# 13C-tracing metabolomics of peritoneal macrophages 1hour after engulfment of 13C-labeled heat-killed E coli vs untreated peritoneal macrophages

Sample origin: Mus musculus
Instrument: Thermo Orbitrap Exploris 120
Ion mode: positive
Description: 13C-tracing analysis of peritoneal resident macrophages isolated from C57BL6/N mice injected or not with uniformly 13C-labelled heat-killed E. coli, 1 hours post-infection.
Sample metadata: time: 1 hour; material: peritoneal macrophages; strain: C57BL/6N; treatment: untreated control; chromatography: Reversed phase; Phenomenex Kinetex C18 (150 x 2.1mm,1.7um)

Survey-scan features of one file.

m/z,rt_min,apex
141.983,3.74,7.0e6
125.986,3.74,6.4e6
180.990,3.74,4.8e6
153.993,3.74,3.0e6
271.917,3.74,2.3e6
330.916,3.74,2.1e6
112.967,3.74,2.1e6
143.997,3.74,1.7e6
761.589,3.74,1.7e6
158.986,3.74,1.6e6
327.919,3.74,1.4e6
120.026,3.74,1.2e6
98.014,3.75,1.3e7
393.298,3.75,8.0e6
156.991,3.75,3.6e6
115.964,3.75,2.6e6
400.764,3.75,2.1e6
786.602,3.75,1.4e6
89.507,3.75,9.9e7
205.017,3.75,8.6e6
119.014,3.75,4.4e6
131.974,3.75,3.9e6
163.991,3.75,3.7e6
703.575,3.75,3.5e6
734.571,3.75,1.3e6
77.999,3.76,4.2e6
130.522,3.76,4.0e6
407.756,3.76,3.4e6
195.993,3.76,3.4e6
97.515,3.76,8.6e6
343.286,3.76,3.5e6
393.740,3.76,2.2e6
141.959,3.77,3.2e7
110.522,3.77,2.5e7
399.764,3.77,6.4e6
110.520,3.77,5.5e6
180.990,3.77,4.8e6
110.519,3.77,4.2e6
116.524,3.77,2.6e6
369.352,3.77,1.6e6
115.964,3.77,2.0e6
418.748,3.77,1.6e6
406.748,3.77,1.4e6
98.512,3.78,1.8e8
89.507,3.78,1.2e8
113.964,3.78,4.2e7
159.969,3.78,1.2e7
110.020,3.78,3.6e8
99.512,3.78,1.4e7
68.994,3.78,4.9e6
400.266,3.78,3.2e6
138.995,3.78,3.1e6
420.764,3.78,1.6e6
224.012,3.78,1.5e6
154.990,3.78,7.6e7
196.017,3.78,1.4e6
415.261,3.78,1.3e6
89.507,3.79,1.4e8
109.023,3.79,2.1e7
159.969,3.79,1.4e7
97.515,3.79,1.3e7
99.011,3.79,2.1e6
115.964,3.79,1.8e6
98.512,3.79,2.1e8
182.985,3.79,1.0e8
141.959,3.79,4.2e7
287.889,3.79,1.6e7
328.915,3.79,1.2e7
118.528,3.79,7.6e6
90.007,3.79,2.4e6
285.894,3.79,1.9e6
110.020,3.80,3.6e8
98.512,3.80,2.2e8
130.533,3.80,1.0e7
88.509,3.80,8.0e6
77.999,3.80,6.3e6
305.899,3.80,4.9e6
152.995,3.80,4.1e6
139.963,3.80,2.8e6
434.306,3.80,2.4e6
326.920,3.80,1.8e6
131.035,3.80,1.4e6
98.512,3.80,2.1e8
97.515,3.80,1.4e7
183.986,3.80,2.5e6
89.507,3.81,1.4e8
99.014,3.81,1.5e7
318.887,3.81,1.6e6
154.990,3.81,7.3e7
113.964,3.81,5.0e7
110.522,3.81,3.1e7
88.509,3.81,7.7e6
180.990,3.81,6.7e6
172.956,3.81,4.4e6
202.078,3.81,3.1e6
200.996,3.81,2.1e6
109.524,3.81,2.1e6
174.953,3.81,1.5e6
89.507,3.82,1.4e8
152.995,3.82,4.5e6
282.910,3.82,1.7e6
142.962,3.82,1.4e6
110.020,3.82,3.4e8
131.974,3.82,8.5e6
99.013,3.82,4.7e6
111.968,3.82,3.1e6
87.004,3.82,2.2e6
113.964,3.83,5.0e7
90.009,3.83,8.7e6
111.020,3.83,4.1e7
109.023,3.83,1.8e7
102.034,3.83,7.3e6
184.986,3.83,6.2e6
167.999,3.83,4.1e6
149.988,3.83,1.3e6
110.020,3.83,3.1e8
77.999,3.83,5.2e6
126.972,3.83,3.0e6
98.512,3.84,2.2e8
154.993,3.84,1.3e6
99.512,3.84,8.9e6
89.507,3.85,1.0e8
68.994,3.85,3.7e6
98.512,3.85,1.6e8
131.974,3.85,6.3e6
77.999,3.85,4.0e6
89.507,3.86,1.2e8
144.982,3.86,3.3e6
110.020,3.87,1.8e8
146.980,3.87,1.7e6
98.512,3.87,1.1e8
159.969,3.88,5.4e6
113.964,3.88,2.3e7
77.999,3.88,2.6e6
111.020,3.89,2.2e7
89.507,3.90,6.5e7
110.020,3.91,1.2e8
98.512,3.91,8.6e7
159.969,3.91,3.7e6
144.982,3.91,2.8e6
111.522,3.91,1.5e6
110.522,3.91,8.4e6
158.003,3.92,1.2e6
88.509,3.92,2.1e6
77.999,3.92,1.5e6
110.020,3.93,7.4e7
89.507,3.93,3.3e7
111.020,3.93,1.4e7
98.512,3.94,5.8e7
144.982,3.94,2.3e6
184.986,3.94,1.7e6
89.507,3.94,3.3e7
98.512,3.96,4.9e7
89.507,3.96,2.6e7
99.512,3.96,3.5e6
111.020,3.97,1.1e7
112.018,3.97,5.2e6
158.961,3.98,3.5e6
111.020,3.99,8.9e6
99.014,3.99,2.4e6
90.526,4.00,4.1e6
102.034,4.01,5.0e6
186.956,4.01,1.3e6
110.020,4.01,3.3e7
98.512,4.01,3.1e7
113.964,4.02,8.0e6
89.507,4.02,1.7e7
99.512,4.02,2.8e6
81.521,4.03,1.9e6
199.988,4.03,1.4e6
111.020,4.04,6.6e6
98.512,4.06,2.6e7
131.974,4.06,1.3e6
110.020,4.06,2.4e7
186.956,4.06,1.5e6
89.507,4.06,1.3e7
81.521,4.07,1.6e6
110.020,4.08,1.9e7
111.020,4.08,5.4e6
186.956,4.08,1.4e6
113.964,4.09,5.0e6
158.961,4.09,4.9e6
199.988,4.10,1.5e6
112.018,4.10,2.0e6
110.020,4.11,1.5e7
89.507,4.11,1.3e7
90.526,4.12,3.9e6
102.034,4.13,3.4e6
110.522,4.13,1.3e6
98.512,4.13,1.8e7
89.507,4.13,9.4e6
154.990,4.17,2.8e6
112.018,4.18,1.3e6
113.964,4.19,3.3e6
110.020,4.19,1.1e7
111.020,4.19,3.3e6
89.507,4.20,8.0e6
102.034,4.20,3.0e6
98.512,4.20,1.6e7
99.513,4.21,1.7e6
111.020,4.21,2.8e6
113.964,4.21,2.7e6
89.507,4.22,6.9e6
89.507,4.23,6.7e6
182.985,4.23,2.1e6
102.034,4.23,2.4e6
90.526,4.24,3.7e6
89.507,4.24,6.8e6
89.507,4.25,6.3e6
98.512,4.26,1.2e7
113.964,4.26,2.3e6
89.507,4.28,5.6e6
82.537,4.28,1.3e6
110.020,4.28,6.2e6
182.985,4.28,1.7e6
81.521,4.29,1.4e6
89.507,4.29,5.6e6
81.521,4.30,1.4e6
110.020,4.31,5.2e6
111.020,4.32,1.9e6
102.034,4.32,1.9e6
98.512,4.32,1.0e7
113.964,4.32,2.0e6
90.526,4.33,3.6e6
98.512,4.34,1.0e7
90.526,4.34,3.8e6
81.521,4.34,1.4e6
111.020,4.35,1.7e6
113.964,4.36,1.7e6
98.512,4.37,9.7e6
110.020,4.37,4.2e6
81.521,4.37,1.5e6
82.537,4.37,1.3e6
99.513,4.39,1.3e6
90.526,4.40,3.7e6
81.521,4.40,1.4e6
89.507,4.42,4.8e6
113.964,4.42,1.5e6
81.521,4.45,1.4e6
98.512,4.46,8.2e6
90.526,4.46,3.6e6
99.513,4.47,1.4e6
110.020,4.48,2.5e6
89.507,4.49,3.4e6
90.526,4.50,3.5e6
89.507,4.51,3.5e6
98.512,4.51,7.6e6
89.507,4.52,3.7e6
89.507,4.54,3.3e6
98.512,4.55,7.4e6
90.526,4.55,3.4e6
90.526,4.57,3.5e6
98.512,4.58,6.8e6
89.507,4.60,3.1e6
99.513,4.60,1.3e6
81.521,4.60,1.2e6
89.507,4.60,2.9e6
110.020,4.62,1.7e6
90.526,4.63,3.2e6
90.526,4.64,3.5e6
110.020,4.64,1.6e6
89.507,4.66,2.9e6
98.512,4.67,6.5e6
90.526,4.67,3.3e6
89.507,4.70,2.8e6
98.512,4.71,6.2e6
98.512,4.73,6.1e6
90.526,4.74,3.3e6
98.512,4.75,5.7e6
90.526,4.75,3.3e6
98.512,4.78,5.7e6
89.507,4.80,2.5e6
98.512,4.80,5.7e6
90.526,4.81,3.0e6
90.526,4.83,3.1e6
89.507,4.84,2.6e6
90.526,4.85,3.3e6
89.507,4.86,2.4e6
89.507,4.88,2.5e6
90.526,4.88,3.2e6
98.512,4.90,5.3e6
89.507,4.94,2.4e6
98.512,4.96,5.4e6
89.507,4.96,2.5e6
90.526,4.97,3.2e6
98.512,4.98,5.4e6
90.526,4.98,3.4e6
98.512,5.00,5.3e6
